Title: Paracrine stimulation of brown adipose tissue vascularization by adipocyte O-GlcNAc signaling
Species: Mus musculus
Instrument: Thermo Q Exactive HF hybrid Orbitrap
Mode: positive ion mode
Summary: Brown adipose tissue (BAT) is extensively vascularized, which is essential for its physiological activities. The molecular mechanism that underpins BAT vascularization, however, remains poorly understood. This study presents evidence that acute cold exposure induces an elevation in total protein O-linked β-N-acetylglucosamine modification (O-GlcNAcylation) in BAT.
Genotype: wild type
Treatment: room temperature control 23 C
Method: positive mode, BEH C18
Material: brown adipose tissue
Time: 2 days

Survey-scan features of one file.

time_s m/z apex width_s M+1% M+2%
196 139.073 4.6e5 3 - -
197 159.092 2.3e6 3 11 -
197 146.060 1.8e6 3 10 -
197 73.065 1.5e6 23 - -
197 118.065 1.0e6 3 9 -
197 97.969 1.0e6 238 - -
197 132.081 8.6e5 3 - -
197 144.081 8.6e5 3 17 -
197 214.119 8.5e5 3 - -
197 206.095 8.5e5 3 12 -
197 160.076 7.2e5 4 - -
197 227.079 4.1e5 3 - -
197 170.060 4.0e5 3 - -
197 409.187 3.5e5 3 - -
197 221.092 2.9e5 3 - -
197 84.960 2.5e6 30 - -
197 130.065 1.3e6 4 12 -
197 191.972 6.1e5 224 - -
198 98.984 1.2e6 16 - -
200 149.961 2.9e6 10 2 1
200 125.986 4.0e5 7 - -
201 159.969 1.6e6 15 - -
203 228.134 2.9e5 3 - -
204 221.158 8.2e5 4 9 -
204 276.181 3.6e5 5 14 -
205 218.139 3.0e6 4 10 -
206 172.977 4.3e6 5 - -
206 298.097 8.1e5 4 12 -
208 161.970 1.0e6 23 - -
208 197.129 4.0e5 4 10 -
208 141.959 4.6e6 5 - -
208 143.959 1.7e6 6 - -
208 116.972 1.3e6 54 - -
211 141.959 4.4e6 2 - -
211 229.155 6.2e5 10 - -
211 172.977 4.2e6 10 - -
211 91.039 9.2e5 19 - -
212 98.984 1.1e6 4 - -
212 118.086 3.1e6 2 - -
212 125.986 3.5e5 4 - -
213 132.958 1.5e6 5 - -
213 73.065 1.5e6 4 - -
213 161.970 1.0e6 4 - -
214 192.069 3.8e5 2 - -
216 159.969 1.5e6 15 - -
216 98.984 1.1e6 7 - -
216 125.986 3.8e5 6 - -
217 292.606 9.6e5 2 20 -
217 89.940 4.4e5 127 - -
217 227.575 4.0e5 2 - -
217 143.959 1.8e6 9 - -
217 206.056 4.3e5 4 - -
218 136.074 1.0e6 4 6 -
219 130.159 2.2e6 3 - -
219 141.959 4.6e6 3 - -
220 73.065 2.1e6 7 - -
220 132.958 1.7e6 10 - -
220 231.120 4.4e5 4 10 -
220 118.086 3.1e6 3 - -
221 149.961 2.8e6 4 - -
221 131.951 1.4e6 15 - -
221 125.986 3.7e5 3 - -
222 118.086 3.1e6 9 - -
222 84.960 2.5e6 5 - -
222 115.076 2.5e6 4 6 -
222 105.935 6.3e5 196 - -
222 137.058 5.9e5 4 - -
222 163.966 4.5e5 55 - -
222 286.176 3.2e5 6 17 -
225 125.986 3.6e5 5 - -
226 141.959 4.7e6 5 - -
226 132.958 1.8e6 5 - -
226 149.961 2.8e6 5 - -
227 90.948 6.4e5 217 - -
228 73.065 2.4e6 5 - -
228 174.185 3.0e5 4 - -
230 73.065 2.4e6 2 - -
230 261.145 6.8e5 3 14 -
232 172.977 3.5e6 10 - -
232 149.961 2.8e6 10 - -
232 143.959 1.9e6 4 - -
232 132.958 1.8e6 4 - -
232 125.986 3.8e5 5 - -
233 141.959 4.7e6 9 - -
233 118.086 3.1e6 4 - -
233 84.960 2.6e6 4 - -
233 159.969 1.4e6 306 - -
233 98.984 1.0e6 114 - -
233 116.986 1.3e6 65 - -
234 172.006 4.2e6 3 6 4
234 181.987 2.5e6 193 4 -
234 143.959 1.9e6 3 - -
234 132.958 1.8e6 3 - -
234 193.988 8.9e5 3 - -
234 153.996 4.4e5 3 - -
235 252.123 3.3e6 3 15 -
235 261.153 1.4e6 3 - -
235 125.986 3.7e5 3 - -
236 141.959 4.7e6 2 - -
236 73.065 2.6e6 7 - -
236 116.986 1.3e6 2 - -
236 161.970 1.1e6 35 - -
236 145.086 6.5e5 4 8 -
236 185.079 4.7e5 3 - -
236 117.980 3.6e5 331 - -
237 292.196 1.2e6 4 16 -
238 118.968 5.7e5 385 - -
239 288.171 1.2e6 4 17 -
240 141.959 4.7e6 6 - -
240 118.086 3.1e6 4 - -
240 192.106 3.7e5 4 - -
240 84.960 2.7e6 3 - -
240 149.961 2.7e6 7 - -
240 116.972 1.4e6 48 - -
243 84.960 2.7e6 2 - -
243 73.065 2.7e6 2 - -
243 116.986 1.4e6 8 - -
243 160.133 3.6e5 3 - -
244 132.958 1.9e6 10 - -
244 143.959 1.9e6 10 - -
245 141.959 4.7e6 2 - -
245 235.181 5.5e5 4 15 -
246 252.123 3.7e6 3 13 -
246 118.086 3.0e6 7 - -
246 261.153 1.6e6 2 - -
246 73.065 2.9e6 13 - -
247 149.961 2.6e6 6 - -
247 228.134 4.3e5 3 - -
248 119.951 5.0e5 231 - -
248 320.160 4.9e5 4 16 -
250 118.943 6.6e5 215 - -
250 435.188 3.1e5 4 18 -
250 231.153 3.8e5 3 - -
250 193.084 3.2e5 3 - -
250 292.196 3.2e5 3 25 -
251 118.086 3.1e6 4 - -
251 143.959 1.9e6 12 - -
251 116.986 1.5e6 10 - -
251 302.196 6.9e5 3 16 -
251 296.165 6.7e5 2 15 -
251 228.134 1.4e6 3 10 -
252 141.959 4.3e6 4 - -
252 211.144 8.2e5 4 12 -
253 84.960 2.8e6 4 - -
254 125.986 3.8e5 29 - -
256 132.958 2.2e6 17 - -
256 134.997 4.5e5 67 - -
256 194.082 1.3e6 3 10 -
256 296.165 6.1e5 2 13 -
258 135.044 1.9e6 4 7 -
258 153.089 5.7e5 5 9 -
259 131.951 1.5e6 65 2 -
259 113.096 1.2e6 6 8 -
259 95.086 3.5e5 8 - -
259 198.110 2.9e5 9 - -
260 91.039 1.3e6 48 - -
260 176.128 7.8e5 9 9 -
261 143.959 2.0e6 8 - -
262 141.959 4.5e6 8 - -
262 84.960 3.1e6 10 - -
262 73.065 3.0e6 7 - -
262 377.146 2.6e6 2 18 -
262 167.034 9.1e5 5 - -
262 189.016 7.4e5 9 8 -
263 150.027 5.2e5 10 - -
263 388.254 3.6e5 4 16 -
263 172.133 3.4e5 4 - -
263 332.589 6.8e5 13 23 -
263 165.089 5.2e5 2 - -
263 143.107 4.1e5 3 - -
265 262.119 9.3e5 4 12 -
265 271.149 3.8e5 3 - -
265 73.065 3.0e6 5 - -
265 116.986 1.7e6 6 - -
265 91.039 1.3e6 5 - -
265 245.129 6.0e5 3 16 -
266 132.958 2.2e6 5 - -
268 113.964 1.4e6 131 - -
269 132.958 2.2e6 3 - -
269 143.959 1.9e6 5 - -
269 194.118 3.9e5 11 - -
272 73.065 3.1e6 5 - -
273 143.959 1.9e6 5 - -
274 84.960 3.0e6 5 - -
275 73.065 3.2e6 4 - -
275 84.960 3.1e6 4 - -
275 132.958 2.3e6 5 - -
275 91.039 1.4e6 14 - -
276 141.959 4.4e6 7 - -
276 118.086 3.2e6 10 - -
276 432.281 3.3e5 4 17 -
277 116.972 1.3e6 56 - -
277 163.965 4.2e5 234 - -
278 160.133 5.1e5 4 - -
280 143.959 1.9e6 5 - -
280 198.128 4.0e5 4 13 -
280 211.144 3.2e5 7 - -
281 132.958 2.3e6 6 - -
282 141.959 4.4e6 15 - -
282 217.107 3.0e6 3 11 -
282 239.089 2.2e6 2 9 -
282 234.134 5.3e5 3 - -
282 262.165 3.5e5 3 - -
282 173.081 3.3e5 3 - -
283 84.960 3.4e6 7 - -
283 73.065 3.3e6 7 - -
283 172.977 2.2e6 11 - -
283 170.118 1.5e6 4 9 -
283 188.128 6.0e5 5 10 -
283 210.110 5.6e5 5 12 -
286 172.133 4.7e6 7 10 -
286 194.115 2.2e6 7 10 -
286 109.101 1.1e6 7 8 -
286 226.141 1.0e6 7 11 -
286 155.107 6.8e5 7 9 -
286 217.191 3.4e5 7 14 -
287 476.307 2.9e5 3 - -
288 143.959 1.9e6 8 - -
290 134.959 8.3e5 78 - -
290 183.063 4.6e5 4 - -
290 129.055 3.6e5 4 - -
290 101.060 3.1e5 4 - -
290 84.960 3.4e6 13 - -
291 118.086 3.1e6 12 - -
291 143.959 1.9e6 4 - -
291 134.997 4.9e5 30 - -
292 73.065 3.2e6 3 - -
292 87.081 2.6e6 22 - -
292 471.282 2.3e6 4 23 3
292 91.039 1.5e6 11 - -
295 111.117 9.1e5 4 10 -
295 169.120 6.0e5 4 10 -
296 141.959 4.3e6 5 - -
296 73.065 3.1e6 9 - -
296 132.958 2.5e6 7 - -
296 149.961 2.0e6 7 - -
296 143.959 1.9e6 7 - -
296 262.074 1.4e6 3 11 5
296 118.086 3.2e6 16 - -
296 87.081 2.5e6 19 - -
296 104.964 1.4e6 138 - -
296 134.997 5.3e5 11 - -
296 284.056 5.2e5 3 - -
297 91.039 1.4e6 7 - -
299 84.960 3.6e6 9 - -
301 149.961 1.9e6 14 - -
301 143.959 1.9e6 7 - -
303 184.133 4.4e5 4 10 -
303 206.115 3.1e5 4 - -
304 174.113 7.3e5 3 11 -
306 141.959 4.2e6 7 - -
306 132.958 2.6e6 8 - -
306 186.113 3.4e5 3 - -
307 73.065 3.3e6 4 - -
307 186.149 1.7e6 3 9 -
307 91.039 1.5e6 7 - -
307 208.131 7.3e5 3 - -
308 143.959 1.8e6 3 - -
309 91.039 1.5e6 3 - -
309 84.960 3.4e6 3 - -
309 204.123 5.2e5 3 - -
309 198.076 2.9e5 4 - -
310 73.065 3.2e6 2 - -
312 165.107 6.3e5 5 10 -
312 179.123 6.3e5 5 13 -
313 141.959 4.3e6 3 - -
313 132.958 2.6e6 3 - -
313 143.959 1.9e6 4 - -
313 84.960 3.7e6 5 - -
313 91.039 1.6e6 23 - -
313 168.008 1.2e6 238 - -
313 125.039 8.5e5 268 - -
313 125.986 4.1e5 45 - -
313 131.086 3.7e5 3 - -
313 174.092 3.0e5 5 - -
315 118.086 3.1e6 2 - -
315 172.977 1.5e6 11 - -
315 134.997 5.9e5 8 - -
316 118.086 3.1e6 11 - -
316 149.961 1.7e6 4 - -
318 132.958 2.6e6 5 - -
318 134.997 6.0e5 17 - -
319 141.959 3.9e6 2 - -
321 109.101 2.0e6 2 5 -
322 116.986 2.5e6 59 2 -
322 119.987 5.1e5 225 - -
322 117.971 2.9e5 151 - -
322 141.959 4.1e6 5 - -
322 131.951 1.2e6 96 - -
322 276.065 1.1e6 3 11 -
322 89.060 6.8e5 302 - -
322 125.986 4.2e5 10 - -
322 213.097 3.4e5 3 - -
323 145.122 4.3e6 3 8 -
323 84.960 3.8e6 8 - -
323 73.065 3.6e6 10 - -
323 229.141 3.1e6 4 - -
323 132.958 2.9e6 15 - -
323 229.075 1.8e6 3 9 -
323 245.047 1.7e6 3 11 58
323 151.131 1.1e6 3 6 -
323 149.998 9.8e5 214 4 -
323 311.219 7.0e5 2 - -
323 244.039 6.7e5 3 - -
323 262.050 3.9e5 3 - -
323 249.043 3.8e5 3 - -
323 244.050 3.5e5 3 - -
323 107.086 3.1e5 3 - -
323 143.959 2.0e6 8 - -
324 141.959 3.9e6 4 - -
326 116.972 1.1e6 10 - -
326 155.107 4.0e5 4 - -
326 195.099 2.9e5 3 - -
326 118.086 3.0e6 3 - -
327 131.107 3.7e5 17 - -
328 252.217 5.1e5 16 12 -
329 229.141 4.9e6 10 - -
329 73.065 3.8e6 16 - -
329 207.159 2.2e6 12 11 -
330 84.960 4.1e6 8 - -
330 143.959 1.8e6 3 - -
331 186.149 3.7e5 4 11 -
332 119.049 5.1e5 4 9 -
332 201.089 3.9e5 3 - -
332 121.065 3.1e5 7 - -
333 161.012 8.7e5 73 - -
334 84.960 4.0e6 4 - -
334 125.096 4.6e5 4 - -
334 224.128 3.1e5 13 - -
335 185.115 9.1e5 7 8 -
335 163.133 5.4e5 7 9 -
336 104.963 1.3e6 107 - -
336 188.165 3.6e5 3 - -
336 336.167 3.3e5 3 - -
337 141.959 4.0e6 4 - -
337 118.086 2.9e6 7 - -
337 116.986 2.9e6 14 1 -
337 196.003 4.8e5 208 - -
337 87.081 2.3e6 6 - -
338 84.960 4.0e6 5 - -
338 103.075 1.6e6 25 - -
338 197.115 8.7e5 4 9 -
338 220.137 5.4e5 3 - -
338 163.061 2.3e6 2 - -
338 143.959 1.8e6 8 - -
339 132.958 2.8e6 7 - -
339 243.088 2.4e6 2 17 -
339 91.039 1.6e6 4 - -
339 172.977 1.2e6 55 - -
340 265.070 9.1e5 3 13 -
340 262.238 6.0e5 3 16 -
341 163.061 4.2e6 3 - -
341 143.959 1.7e6 3 - -
341 171.149 1.3e6 5 9 -
343 189.038 1.1e6 11 5 6
343 149.045 5.4e5 11 - -
343 195.087 3.3e5 11 - -
344 141.959 4.0e6 11 - -
344 132.958 2.9e6 14 - -
344 181.071 1.3e6 11 5 6
344 401.315 7.4e5 3 21 -
344 164.060 4.8e5 11 - -
345 201.112 3.3e6 2 11 -
345 223.094 2.8e6 3 11 -
345 229.141 2.6e6 6 - -
345 218.139 1.3e6 3 9 -
345 198.149 1.2e6 4 11 -
345 220.131 7.3e5 4 11 -
345 211.094 3.9e5 3 - -
346 84.960 4.1e6 8 - -
346 73.065 3.5e6 4 - -
346 143.959 1.8e6 6 - -
347 116.986 2.7e6 3 - -
347 200.165 8.7e5 3 11 -
347 222.147 3.7e5 3 - -
348 73.065 3.5e6 4 - -
350 163.039 2.1e6 3 9 -
350 217.047 8.8e5 3 12 -
350 195.065 3.1e5 3 - -
350 118.086 2.9e6 14 - -
351 116.986 2.9e6 13 - -
351 134.997 7.0e5 19 - -
352 163.076 3.3e6 4 11 -
352 91.039 1.6e6 14 - -
352 185.058 8.7e5 3 12 -
352 169.120 5.7e5 4 - -
352 145.065 5.3e5 4 - -
352 84.960 4.3e6 5 - -
352 73.065 3.6e6 4 - -
352 229.141 2.5e6 16 - -
352 143.959 1.8e6 5 - -
355 118.086 2.9e6 5 - -
355 91.039 1.6e6 5 - -
356 116.986 2.9e6 4 - -
356 132.958 2.9e6 5 - -
358 84.960 4.4e6 4 - -
358 141.959 3.9e6 5 - -
358 87.081 2.4e6 5 - -
359 73.065 3.7e6 3 - -
359 141.959 4.0e6 6 - -
